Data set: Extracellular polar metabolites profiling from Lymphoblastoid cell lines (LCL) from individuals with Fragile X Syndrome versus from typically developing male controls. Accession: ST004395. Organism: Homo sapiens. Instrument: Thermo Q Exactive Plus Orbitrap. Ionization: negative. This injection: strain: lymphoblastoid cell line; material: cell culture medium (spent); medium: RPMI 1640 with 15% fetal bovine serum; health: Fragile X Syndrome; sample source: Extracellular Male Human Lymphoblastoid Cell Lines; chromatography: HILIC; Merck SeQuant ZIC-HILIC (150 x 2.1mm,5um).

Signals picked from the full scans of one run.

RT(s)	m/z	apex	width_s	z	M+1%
491	71.012	2.1e6	13	-	-
491	143.034	9.9e5	29	-	-
491	75.007	7.2e5	24	-	-
491	131.045	4.3e5	4	-	-
492	195.050	6.1e6	14	1	8
492	154.061	3.2e6	30	-	-
492	76.969	1.5e6	10	-	-
492	117.927	7.0e5	26	-	-
492	125.023	4.8e5	28	-	-
492	279.981	4.2e5	34	1	26
494	325.125	4.9e6	10	1	13
494	278.981	4.4e6	33	-	-
495	131.034	7.4e5	9	1	5
495	130.040	4.8e5	9	-	-
495	145.065	4.2e5	16	-	-
496	124.006	8.2e6	16	1	2
496	107.035	2.8e6	7	1	5
496	313.113	1.9e6	17	-	-
496	383.100	1.1e6	11	1	14
496	113.034	7.7e5	6	-	-
498	89.023	1.4e7	10	-	-
498	106.040	5.0e6	9	1	7
498	83.024	7.3e5	7	-	-
498	112.050	4.7e5	20	-	-
499	145.061	9.0e7	16	1	6
499	127.050	7.4e6	14	1	6
499	109.039	1.6e6	10	-	-
499	131.035	8.7e5	6	-	-
499	98.023	6.3e5	37	-	-
499	148.050	6.3e5	9	-	-
499	82.028	6.3e5	20	-	-
499	91.029	6.1e5	11	-	-
499	90.008	6.1e5	10	-	-
499	118.040	5.9e5	9	-	-
499	157.051	5.8e5	9	-	-
499	121.051	5.7e5	9	-	-
499	171.067	5.2e5	9	-	-
499	292.059	5.2e5	13	1	7
499	163.061	5.1e5	9	-	-
499	134.035	4.9e5	9	-	-
